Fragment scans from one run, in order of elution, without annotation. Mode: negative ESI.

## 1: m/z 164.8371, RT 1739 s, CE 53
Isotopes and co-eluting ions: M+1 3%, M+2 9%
57.001;14.3
61.988;28.1
103.101;15.6
164.838;100.0

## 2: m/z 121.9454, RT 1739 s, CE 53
53.629;2.2
59.391;2.6
61.988;100.0
73.729;3.1
83.389;3.0
84.380;2.5
108.070;2.9

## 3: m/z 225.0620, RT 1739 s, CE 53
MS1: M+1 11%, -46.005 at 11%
58.067;55.2
91.993;100.0
159.899;75.1
177.063;79.5
195.058;70.5
221.808;69.5

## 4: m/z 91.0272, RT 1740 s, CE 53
50.213;80.3
51.190;84.8
66.440;85.0
67.160;100.0

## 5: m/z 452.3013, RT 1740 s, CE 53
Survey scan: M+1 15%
86.070;89.2
89.994;79.0
91.993;88.6
182.060;92.8
325.275;100.0
355.705;94.8

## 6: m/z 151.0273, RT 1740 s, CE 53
65.781;74.1
72.423;62.8
72.434;62.8
86.699;74.0
91.513;72.7
92.801;69.7
112.498;73.2
151.026;100.0

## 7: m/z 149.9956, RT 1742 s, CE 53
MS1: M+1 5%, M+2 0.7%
64.209;21.9
91.990;35.3
106.006;47.6
118.665;23.6
149.996;100.0

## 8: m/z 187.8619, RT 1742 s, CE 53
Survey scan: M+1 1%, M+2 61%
51.973;1.5
61.988;100.0
91.990;2.6
141.869;57.0
159.880;40.1
187.862;5.8

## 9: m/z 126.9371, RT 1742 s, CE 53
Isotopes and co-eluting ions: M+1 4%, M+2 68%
56.535;11.5
56.666;12.8
59.101;9.4
59.114;10.3
65.593;11.0
78.188;12.8
82.947;100.0
91.991;24.2
95.289;12.6
98.158;12.4
111.390;12.7

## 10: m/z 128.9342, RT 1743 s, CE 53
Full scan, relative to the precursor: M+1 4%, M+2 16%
52.957;15.3
57.997;15.1
84.944;100.0

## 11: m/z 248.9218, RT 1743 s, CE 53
61.988;23.6
77.003;13.2
80.927;12.5
91.993;24.2
99.927;100.0
127.039;13.2
156.156;13.3
179.934;13.8

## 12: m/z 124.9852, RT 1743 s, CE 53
61.988;100.0
96.961;7.2
109.935;4.3
120.005;4.2
120.159;4.1

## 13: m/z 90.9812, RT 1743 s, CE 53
54.531;80.5
56.249;81.3
62.813;78.5
71.383;88.1
82.558;100.0
87.617;91.8

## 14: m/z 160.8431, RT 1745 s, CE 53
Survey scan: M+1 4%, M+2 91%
88.912;6.1
91.988;7.4
91.993;8.0
160.843;100.0

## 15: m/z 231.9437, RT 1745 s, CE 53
57.977;2.5
61.988;100.0
91.993;5.3
99.927;12.4
123.969;3.3
146.967;3.8

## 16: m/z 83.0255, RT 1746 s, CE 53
51.084;13.1
51.688;12.1
56.636;11.0
65.035;11.5
83.026;100.0

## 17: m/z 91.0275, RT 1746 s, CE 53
63.264;85.4
74.363;86.0
81.492;74.3
84.513;100.0
86.155;84.4

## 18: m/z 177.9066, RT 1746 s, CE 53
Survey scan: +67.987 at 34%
54.724;17.0
61.988;100.0
66.242;15.7
67.092;16.6
81.647;15.8
91.989;20.8
107.544;18.1

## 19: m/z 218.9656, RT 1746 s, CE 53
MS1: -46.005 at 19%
61.988;100.0
68.996;83.3
83.118;28.5
91.990;39.8
112.987;40.2
136.174;28.8
154.949;57.6
195.065;29.4

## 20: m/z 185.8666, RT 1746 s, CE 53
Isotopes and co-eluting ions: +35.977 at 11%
61.988;100.0
66.088;28.0
84.946;31.4
94.981;30.3
139.874;46.3

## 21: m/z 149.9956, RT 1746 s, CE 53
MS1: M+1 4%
56.856;76.2
73.344;72.7
88.486;82.1
91.992;100.0

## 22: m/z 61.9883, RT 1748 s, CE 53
61.988;100.0

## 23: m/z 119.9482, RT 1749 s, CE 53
61.988;100.0
91.993;1.2

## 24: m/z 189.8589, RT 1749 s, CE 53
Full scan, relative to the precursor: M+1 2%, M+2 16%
61.988;100.0
91.989;4.8
143.867;47.3
161.877;46.2

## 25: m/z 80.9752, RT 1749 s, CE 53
78.762;100.0

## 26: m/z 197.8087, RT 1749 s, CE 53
53.615;18.0
59.423;19.1
61.989;91.1
72.290;20.3
99.545;25.8
162.842;100.0
197.809;30.0

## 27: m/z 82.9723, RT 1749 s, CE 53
54.919;83.4
60.103;99.6
67.161;100.0

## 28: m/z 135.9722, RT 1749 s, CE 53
61.988;100.0
70.774;9.0
78.279;10.4
91.991;20.9
97.310;9.4
98.748;8.9
109.774;9.6
131.082;10.7

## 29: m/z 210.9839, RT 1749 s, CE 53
51.995;59.4
53.943;67.2
68.996;92.0
74.972;64.6
91.993;100.0

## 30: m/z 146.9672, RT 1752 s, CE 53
61.988;100.0

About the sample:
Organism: Mus musculus
Mass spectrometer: Thermo Q Exactive Orbitrap
Preparation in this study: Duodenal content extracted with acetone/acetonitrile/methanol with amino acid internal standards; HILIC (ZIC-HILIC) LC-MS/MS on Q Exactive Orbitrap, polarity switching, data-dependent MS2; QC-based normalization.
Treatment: intracerebroventricular leptin
Material: duodenum intestinal content
Dose: 3 µg per mouse
Time: 4 h after injection
Sample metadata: sample source: Intestinal content
Dataset: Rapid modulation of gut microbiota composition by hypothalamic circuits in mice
